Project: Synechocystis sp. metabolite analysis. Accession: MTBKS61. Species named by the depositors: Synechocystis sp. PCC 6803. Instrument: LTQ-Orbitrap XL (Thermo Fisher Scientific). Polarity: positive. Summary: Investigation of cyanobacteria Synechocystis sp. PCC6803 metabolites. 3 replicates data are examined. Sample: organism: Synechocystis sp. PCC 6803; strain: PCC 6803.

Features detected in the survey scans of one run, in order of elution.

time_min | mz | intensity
13.05 | 1016.4159 | 1.3e5
13.05 | 1713.9590 | 1.3e5
13.05 | 553.2610 | 1.1e5
13.05 | 210.0621 | 9.2e4
13.05 | 199.1804 | 6.8e4
13.05 | 570.3248 | 6.3e4
13.05 | 1146.9699 | 5.8e4
13.05 | 235.1742 | 5.7e4
13.05 | 368.1273 | 5.6e4
13.05 | 342.0205 | 5.5e4
13.05 | 810.3846 | 5.5e4
13.05 | 810.4444 | 5.2e4
13.05 | 384.3946 | 4.5e4
13.05 | 525.0771 | 4.4e4
13.05 | 843.4540 | 4.4e4
13.05 | 856.9817 | 4.4e4
13.05 | 213.0159 | 4.2e4
13.05 | 323.0637 | 3.7e4
13.05 | 810.3701 | 3.7e4
13.05 | 946.9284 | 3.7e4
13.05 | 252.2168 | 3.7e4
13.05 | 609.2612 | 3.5e4
13.05 | 696.2686 | 3.4e4
13.05 | 674.2865 | 3.3e4
13.10 | 1720.9543 | 8.6e4
13.10 | 248.0317 | 7.6e4
13.10 | 874.9460 | 3.7e4
13.10 | 1719.9515 | 3.3e4
13.15 | 173.0920 | 1.3e5
13.15 | 175.0899 | 1.3e5
13.15 | 168.9896 | 7.1e4
13.15 | 551.3514 | 6.7e4
13.15 | 1055.8439 | 5.3e4
13.15 | 276.1077 | 5.2e4
13.15 | 1217.8045 | 5.2e4
13.15 | 235.1870 | 4.9e4
13.15 | 163.1328 | 4.2e4
13.15 | 411.4539 | 3.8e4
13.15 | 1219.3086 | 3.5e4
13.19 | 1118.7229 | 2.0e5
13.19 | 217.1295 | 1.3e5
13.19 | 415.1974 | 1.0e5
13.19 | 1146.7541 | 7.5e4
13.19 | 232.1695 | 7.0e4
13.19 | 249.2059 | 6.9e4
13.19 | 238.1524 | 6.4e4
13.19 | 1218.8080 | 6.2e4
13.19 | 1714.4605 | 6.0e4
13.19 | 187.1077 | 6.0e4
13.19 | 1017.4193 | 5.9e4
13.19 | 994.4340 | 5.2e4
13.19 | 548.2695 | 5.1e4
13.19 | 214.0335 | 4.9e4
13.19 | 172.1525 | 4.8e4
13.19 | 1723.4454 | 4.4e4
13.19 | 534.9358 | 3.9e4
13.19 | 349.1104 | 3.6e4
13.19 | 198.0621 | 3.4e4
13.19 | 386.1291 | 3.3e4
13.23 | 611.2869 | 2.5e5
13.23 | 351.1201 | 1.4e5
13.23 | 541.6151 | 8.9e4
13.23 | 586.6348 | 7.7e4
13.23 | 167.0128 | 7.2e4
13.23 | 415.4483 | 7.2e4
13.23 | 1147.9731 | 6.9e4
13.23 | 182.0672 | 6.3e4
13.23 | 214.0570 | 4.4e4
13.23 | 260.1603 | 3.4e4
13.27 | 1407.4565 | 1.2e5
13.27 | 180.0516 | 1.2e5
13.27 | 164.1281 | 8.0e4
13.27 | 216.0491 | 6.9e4
13.27 | 1055.5935 | 5.7e4
13.27 | 1408.1244 | 5.2e4
13.27 | 1406.4534 | 4.4e4
13.27 | 1415.4518 | 4.1e4
13.27 | 810.8723 | 3.6e4
13.27 | 708.5408 | 3.5e4
13.31 | 1414.7835 | 1.3e5
13.31 | 421.0950 | 1.3e5
13.31 | 350.1443 | 1.3e5
13.31 | 506.1513 | 1.0e5
13.31 | 1361.2608 | 5.7e4
13.31 | 1322.5472 | 5.5e4
13.31 | 204.0866 | 4.2e4
13.31 | 159.5553 | 4.1e4
13.31 | 201.0618 | 3.6e4
13.35 | 272.1339 | 1.8e5
13.35 | 397.0480 | 1.2e5
13.35 | 353.0842 | 1.2e5
13.35 | 163.0601 | 1.1e5
13.35 | 391.2841 | 8.6e4
13.35 | 1413.7800 | 4.5e4
13.35 | 222.0971 | 4.5e4
13.35 | 1080.8861 | 4.1e4
13.35 | 175.0713 | 3.7e4
13.35 | 644.2372 | 3.6e4
13.35 | 818.9137 | 3.5e4
13.35 | 352.1126 | 3.5e4
13.39 | 172.1444 | 2.1e5
13.39 | 217.1182 | 1.1e5
13.39 | 175.1077 | 1.0e5
13.39 | 1407.7902 | 9.6e4
13.39 | 1109.6624 | 9.1e4
13.39 | 382.0290 | 8.9e4
13.39 | 469.0692 | 8.5e4
13.39 | 413.0639 | 7.2e4
13.39 | 1415.1170 | 7.1e4
13.39 | 531.1895 | 7.0e4
13.39 | 251.0695 | 6.5e4
13.39 | 586.9691 | 6.4e4
13.39 | 288.1664 | 6.1e4
13.39 | 237.1870 | 5.8e4
13.39 | 547.9351 | 5.5e4
13.39 | 615.4037 | 5.4e4
13.39 | 167.5440 | 5.1e4
13.39 | 194.1263 | 5.0e4
13.39 | 309.1307 | 5.0e4
13.39 | 1120.7294 | 4.7e4
13.39 | 175.5302 | 4.5e4
13.39 | 1422.1098 | 3.5e4
13.39 | 151.0352 | 3.4e4
13.39 | 481.0514 | 3.4e4
13.39 | 425.1053 | 3.3e4
13.43 | 187.1263 | 1.3e5
13.43 | 1361.7623 | 6.5e4
13.43 | 272.1912 | 5.6e4
13.43 | 810.4489 | 5.0e4
13.43 | 1055.3423 | 4.9e4
13.43 | 810.3729 | 4.4e4
13.43 | 810.8872 | 3.9e4
13.43 | 361.2347 | 3.5e4
13.43 | 1132.7382 | 3.4e4
13.43 | 846.4349 | 3.4e4
13.47 | 256.0815 | 1.8e5
13.47 | 391.0845 | 8.8e4
13.47 | 832.8981 | 8.6e4
13.47 | 545.1217 | 5.3e4
13.47 | 180.0687 | 3.3e4
13.50 | 170.0964 | 9.5e4
13.50 | 933.4404 | 6.6e4
13.50 | 173.0784 | 4.6e4
13.50 | 175.1310 | 4.2e4
13.50 | 426.9964 | 4.2e4
13.50 | 833.3992 | 4.2e4
13.50 | 881.8869 | 4.1e4
13.50 | 818.4122 | 3.9e4
13.50 | 855.3318 | 3.7e4
13.50 | 498.1015 | 3.6e4
13.54 | 359.0089 | 7.8e4
13.54 | 461.0195 | 7.1e4
13.54 | 205.0559 | 6.6e4
13.54 | 407.1423 | 6.0e4
13.54 | 388.9983 | 5.3e4
13.54 | 537.0720 | 5.0e4
13.54 | 944.4316 | 4.1e4
13.54 | 390.1539 | 3.6e4
13.54 | 232.1291 | 3.6e4
13.58 | 895.4140 | 6.5e4
13.58 | 410.9802 | 5.3e4
13.58 | 384.9669 | 4.3e4
13.58 | 192.0866 | 4.1e4
13.58 | 161.0953 | 4.0e4
13.58 | 158.0964 | 3.5e4
13.62 | 158.9640 | 2.1e5
13.62 | 226.9515 | 1.9e5
13.62 | 229.1410 | 1.4e5
13.62 | 217.1046 | 8.7e4
13.62 | 1127.6900 | 8.0e4
13.62 | 164.9300 | 7.7e4
13.62 | 334.9279 | 7.6e4
13.62 | 202.1550 | 7.4e4
13.62 | 344.0884 | 7.1e4
13.62 | 1110.6659 | 6.3e4
13.62 | 210.9354 | 5.8e4
13.62 | 235.1761 | 5.8e4
13.62 | 1620.8253 | 5.4e4
13.62 | 1080.5520 | 5.0e4
13.62 | 236.9510 | 4.9e4
13.62 | 262.9068 | 4.8e4
13.62 | 881.3852 | 4.7e4
13.62 | 294.9387 | 4.7e4
13.62 | 304.1502 | 4.7e4
13.62 | 282.9565 | 4.3e4
13.62 | 612.2896 | 4.2e4
13.62 | 207.1590 | 4.1e4
13.62 | 300.9047 | 3.9e4
13.62 | 246.1447 | 3.4e4
13.62 | 304.9384 | 3.4e4
13.66 | 832.3966 | 1.1e5
13.66 | 861.3009 | 8.2e4
13.66 | 312.9459 | 7.2e4
13.66 | 812.9196 | 6.8e4
13.66 | 607.2648 | 6.7e4
13.66 | 182.9851 | 6.2e4
13.66 | 1123.7192 | 5.1e4
13.66 | 232.9174 | 5.1e4
13.66 | 479.0935 | 4.2e4
13.66 | 236.1776 | 3.7e4
